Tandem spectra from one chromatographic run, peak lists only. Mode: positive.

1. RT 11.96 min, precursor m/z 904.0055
159.041 12
227.068 100
295.085 13
363.114 37
431.135 39
459.449 16
499.159 14
520.517 17
537.503 41
555.526 26
567.179 30
575.557 15
581.578 20
587.570 15
591.564 31
592.565 20
606.637 12
613.560 27
625.592 16
631.583 41
635.205 43
661.643 14
703.227 18
771.246 34
839.268 13
883.998 24
886.007 17
902.018 47

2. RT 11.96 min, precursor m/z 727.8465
159.044 17
177.032 13
217.860 14
227.065 29
243.046 13
253.014 28
285.056 13
316.362 14
321.070 14
327.240 16
337.092 16
461.257 13
499.167 14
527.459 16
529.729 13
593.129 14
657.715 14
664.670 16
685.787 100
685.880 15
686.792 51
687.715 20
687.797 21
698.864 17
707.025 16
720.001 14
721.166 13
725.933 15

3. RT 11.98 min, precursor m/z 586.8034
155.146 30
159.045 27
173.223 30
227.068 100
282.045 39
313.327 31
331.392 30
336.163 30
350.046 30
353.083 28
386.377 35
401.226 30
498.489 26
512.684 26
517.775 30
520.523 37
553.676 44
554.152 34
562.683 28
582.926 30
583.187 32
584.194 30
584.685 31

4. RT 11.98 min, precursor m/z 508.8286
227.064 74
259.236 56
290.941 51
300.059 46
318.979 60
334.767 49
368.143 47
371.353 100
389.363 54
402.367 72
425.005 45
439.380 38
447.531 49
464.749 59
464.788 65
474.548 58
505.745 59
506.816 63

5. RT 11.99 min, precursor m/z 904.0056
159.044 63
227.065 95
295.091 22
363.112 41
431.133 62
492.504 22
494.817 21
499.156 35
520.506 40
537.500 100
555.528 33
556.515 26
567.176 28
581.517 78
587.567 30
591.567 25
606.595 22
609.594 24
613.555 27
625.587 26
631.576 61
635.200 60
661.631 27
662.633 22
703.226 26
771.254 68
883.992 29
902.004 57

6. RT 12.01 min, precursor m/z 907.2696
159.045 25
227.065 68
295.091 16
363.105 19
499.159 12
537.501 69
538.495 31
539.504 12
555.514 50
556.519 34
567.181 17
571.524 11
581.506 38
582.514 12
587.559 43
588.558 15
613.550 24
614.557 18
615.555 12
625.569 12
631.570 100
632.572 48
635.198 15
675.618 11
703.217 19
771.236 37
904.022 25
905.028 23

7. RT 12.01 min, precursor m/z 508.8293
227.064 63
357.924 72
371.344 74
405.119 68
409.473 63
432.527 67
439.250 82
439.369 100
448.213 74
473.000 74
475.538 72
506.108 67
506.786 70
506.815 81

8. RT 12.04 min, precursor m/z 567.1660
50.948 8
157.061 6
159.041 45
172.074 6
181.046 7
227.062 100
228.069 7
295.086 13
321.056 6
359.365 6
363.105 68
430.815 6
431.127 39
432.131 16
433.128 7
435.384 6
454.671 8
455.698 7
458.562 6
466.472 6
466.750 6
471.173 6
474.059 6
492.796 6
500.148 6
522.814 10
522.865 7
564.792 6

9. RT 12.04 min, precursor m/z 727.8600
227.061 15
261.302 8
266.090 7
295.082 8
321.022 9
385.381 9
395.072 7
407.129 7
432.014 6
443.394 11
457.068 7
460.443 8
558.541 7
588.190 6
592.430 7
619.616 7
657.676 7
659.708 8
660.695 7
685.775 31
685.857 15
686.709 7
686.783 22
687.784 7
703.218 6
704.197 6
715.124 7
727.861 100

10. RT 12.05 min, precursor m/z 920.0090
227.061 12
448.444 8
477.502 11
491.483 13
503.492 10
506.512 17
507.515 9
518.484 15
519.524 13
520.533 7
532.507 8
535.502 11
536.502 16
563.542 15
564.549 10
578.577 21
582.488 10
583.505 8
591.547 9
604.565 8
622.584 10
625.530 25
627.534 13
651.607 11
653.613 10
901.995 8
918.013 11
920.015 100

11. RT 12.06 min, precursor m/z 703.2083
91.019 6
111.929 8
159.040 41
160.054 9
227.062 98
228.068 10
295.084 14
363.104 35
363.181 7
431.125 100
431.191 9
432.072 6
432.129 10
433.284 6
494.809 7
497.987 7
499.145 24
567.169 16
569.184 9
585.181 6
613.768 6
626.490 8
635.192 14
663.793 6
699.782 9
700.345 8
700.757 6
700.830 9

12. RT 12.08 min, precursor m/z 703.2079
91.021 4
123.104 4
159.041 19
227.063 46
266.091 4
295.084 5
348.284 4
363.104 29
398.187 4
431.126 100
432.126 7
432.167 4
433.135 5
499.145 28
565.575 4
567.172 18
579.701 4
609.707 3
635.181 9
636.749 4
670.298 5
671.286 4
672.746 3
685.994 4
699.827 6
700.339 7
701.463 4
703.213 6

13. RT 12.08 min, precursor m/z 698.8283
159.041 14
161.044 6
175.174 6
227.062 100
271.121 5
278.349 6
322.044 8
354.192 6
355.054 6
360.214 6
363.100 22
364.112 7
431.124 45
489.285 6
499.149 14
500.143 6
501.152 6
515.228 6
517.159 5
547.430 6
567.169 29
568.169 5
659.611 5
669.806 8
670.822 8
695.163 6
696.986 5
698.827 29

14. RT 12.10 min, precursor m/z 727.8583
119.146 2
227.060 4
228.066 2
243.267 2
257.070 3
354.118 2
363.101 4
388.980 2
431.126 4
457.058 3
573.794 2
591.777 2
592.058 3
594.089 3
658.784 3
661.119 2
681.818 3
685.775 20
686.780 11
687.777 4
694.812 3
699.351 2
725.387 2
725.809 5
725.885 6
726.022 3
726.270 3
727.863 100

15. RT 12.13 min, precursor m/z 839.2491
147.190 6
159.042 16
197.018 8
227.064 100
229.066 8
280.063 6
295.086 17
296.100 7
363.106 43
365.714 7
403.320 6
431.128 46
432.130 6
500.140 7
567.075 9
567.171 64
568.177 7
572.124 6
635.191 25
636.198 8
703.217 59
704.225 18
705.211 16
706.737 8
771.240 16
772.238 7
773.250 9
836.086 6

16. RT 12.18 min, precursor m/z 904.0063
159.044 12
227.065 100
227.105 10
295.087 10
363.109 51
431.135 13
460.454 19
494.813 11
499.156 15
520.502 15
537.489 9
555.511 10
567.177 11
575.561 11
576.557 10
582.597 9
587.566 12
606.590 10
607.586 12
631.574 12
635.201 24
635.333 8
703.223 27
771.246 14
825.955 9
839.260 14
886.004 19
902.002 13

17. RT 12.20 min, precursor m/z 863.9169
91.030 15
217.033 26
221.147 15
227.068 31
305.294 17
321.050 16
363.109 24
393.288 15
521.554 23
522.564 22
541.498 15
563.471 15
566.576 100
567.581 39
568.577 15
576.563 31
593.575 15
605.851 33
607.610 16
609.611 42
610.627 19
635.607 70
636.614 33
653.628 98
654.644 71
655.639 17
861.981 24
862.336 15

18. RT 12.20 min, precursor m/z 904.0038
159.043 14
227.066 100
295.089 17
363.114 26
460.474 12
492.506 12
499.159 14
503.500 15
519.505 19
520.505 17
521.516 24
533.512 14
537.510 19
555.510 12
567.177 23
581.520 13
591.559 16
606.589 22
607.598 22
613.570 13
619.595 11
631.586 19
635.201 21
636.205 13
703.228 18
771.243 29
902.006 16
902.068 17

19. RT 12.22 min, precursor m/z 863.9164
159.043 13
227.066 55
228.068 15
321.028 14
363.116 17
380.108 12
431.137 16
457.983 11
470.941 11
474.367 11
552.590 12
566.582 65
567.175 19
567.578 31
570.263 13
574.849 11
576.563 18
607.598 37
609.617 45
611.616 15
635.614 67
636.617 27
653.629 100
654.637 23
819.852 17
836.498 16
859.997 13
862.033 17

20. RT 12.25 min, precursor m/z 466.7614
159.044 100
227.063 52
241.170 73
264.749 78
266.127 56
363.110 36
391.398 44
397.315 48
407.415 59
415.493 48
442.064 43
464.757 51
465.224 58

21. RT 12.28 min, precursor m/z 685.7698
159.042 49
207.216 40
211.018 36
214.767 31
227.068 82
228.071 36
233.188 46
337.107 41
353.010 35
389.370 29
431.131 34
473.152 33
499.153 32
519.406 35
532.647 44
553.715 32
569.254 29
575.405 30
645.336 31
669.514 32
674.730 30
683.064 32
683.792 100
683.873 23
683.978 27

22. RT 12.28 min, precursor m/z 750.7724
227.067 6
272.332 3
299.192 3
303.355 3
339.200 3
340.110 3
410.361 3
494.821 5
616.202 3
685.779 5
685.812 4
693.718 5
694.714 5
695.715 4
696.709 4
698.442 3
709.748 100
710.753 32
710.857 4
711.616 4
711.748 45
712.747 17
713.215 3
713.764 6
714.848 6
747.233 11
748.233 15
749.237 8

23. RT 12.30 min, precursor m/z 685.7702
159.044 42
167.107 43
203.171 33
213.122 36
227.062 53
254.009 42
261.057 33
263.258 53
266.098 35
282.197 43
313.280 36
342.191 31
361.384 34
363.109 58
431.140 100
445.523 34
497.565 44
516.014 51
531.725 31
560.772 37
567.181 40
601.585 32
681.889 32
682.742 36
683.789 74
683.914 63
683.985 35
684.022 47

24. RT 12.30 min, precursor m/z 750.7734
159.047 6
227.066 15
233.243 3
312.080 3
315.220 3
346.082 3
363.113 5
389.417 3
448.141 3
457.078 3
489.134 3
495.828 4
496.597 3
523.861 3
631.953 3
653.649 5
685.792 8
686.788 4
693.713 13
695.704 4
709.748 100
710.752 49
711.747 59
712.751 27
713.753 4
714.242 3
747.240 10
748.235 6

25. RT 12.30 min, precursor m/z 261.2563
168.037 73
183.183 67
203.176 71
224.229 80
259.212 65
259.260 100

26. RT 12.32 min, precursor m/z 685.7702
159.043 54
221.232 35
227.069 100
243.044 33
295.090 29
325.217 31
355.243 33
363.110 34
395.058 29
431.141 36
432.161 32
522.873 33
549.658 32
564.662 32
644.231 31
665.798 39
671.122 29
683.788 99
683.886 52
683.959 29

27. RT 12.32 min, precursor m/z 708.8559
159.042 11
179.194 9
227.067 17
354.231 9
363.112 12
371.350 12
431.128 11
437.199 9
439.431 36
440.428 12
448.132 9
495.522 100
496.519 26
497.205 9
499.151 9
551.618 58
552.617 21
564.043 10
576.572 10
607.707 10
608.710 18
609.708 11
663.796 62
664.805 28
665.800 17
705.818 10
705.861 13
706.502 10

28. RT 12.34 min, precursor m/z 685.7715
683.785 100

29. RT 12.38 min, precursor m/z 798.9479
88.905 6
107.131 7
121.148 12
133.149 11
135.168 7
136.181 100
137.180 21
138.172 18
140.125 9
159.045 7
195.099 6
227.067 20
233.228 7
290.309 9
293.359 7
321.034 7
359.445 6
363.110 10
389.056 7
431.141 10
465.010 6
466.564 7
499.166 9
524.749 7
635.209 7
685.795 15
686.796 8
763.779 6

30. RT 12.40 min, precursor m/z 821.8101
98.862 5
145.155 6
157.163 5
159.044 6
161.188 10
162.195 6
163.203 6
182.043 6
227.066 16
287.262 5
291.303 7
295.096 5
363.111 14
363.149 5
431.136 5
462.272 5
592.329 8
607.116 6
676.479 5
685.791 100
686.792 35
687.802 10
687.872 5
688.808 6
711.214 5
726.121 5
777.925 6
799.252 6

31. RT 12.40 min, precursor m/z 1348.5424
207.142 7
227.066 11
245.043 6
261.067 8
363.111 9
431.141 8
456.394 6
463.436 6
489.328 6
609.202 6
635.197 7
635.606 6
670.442 7
685.256 6
685.793 100
686.794 72
687.798 20
703.234 8
720.207 6
771.268 6
792.985 6
842.378 6
1005.606 6
1016.288 6
1092.844 6
1181.466 7
1295.806 8
1316.203 6

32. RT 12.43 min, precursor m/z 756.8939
94.114 6
159.049 5
176.041 5
195.131 6
227.069 21
266.098 5
269.097 8
363.120 7
363.149 6
431.136 5
477.044 5
611.750 7
685.790 53
686.799 29
686.853 7
686.909 6
687.805 20
688.811 6
695.710 7
711.747 20
712.752 100
712.839 5
713.752 36
714.763 13
727.897 5
753.812 30
753.996 7
754.816 20

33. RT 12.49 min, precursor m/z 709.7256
159.044 19
175.026 13
227.068 36
243.051 13
247.266 11
303.145 11
303.682 11
327.247 13
381.925 11
387.359 12
439.435 40
440.428 16
441.101 11
495.524 81
496.527 34
507.399 15
551.612 41
553.622 16
567.177 13
570.776 11
607.707 23
608.718 17
623.920 11
663.797 100
664.804 64
665.806 37
705.859 14
707.862 15

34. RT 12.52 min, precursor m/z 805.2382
86.115 10
143.117 9
146.188 64
159.044 8
201.055 11
227.062 100
228.073 9
295.077 8
295.108 10
329.091 9
343.367 9
363.101 34
366.117 8
425.098 8
431.121 34
431.168 8
457.064 8
499.147 17
499.224 7
567.169 17
568.157 7
604.202 8
635.191 12
636.173 9
695.161 8
765.550 11
784.581 11
803.080 13

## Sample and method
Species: Cyanobacteria
Acquired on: maXis
Study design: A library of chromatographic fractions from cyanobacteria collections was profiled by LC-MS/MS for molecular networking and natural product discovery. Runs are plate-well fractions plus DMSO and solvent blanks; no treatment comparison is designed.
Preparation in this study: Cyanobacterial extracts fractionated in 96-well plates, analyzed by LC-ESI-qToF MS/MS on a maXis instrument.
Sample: method: LC-ESI-qToF MS/MS, maXis
Data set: Cyanobacteria
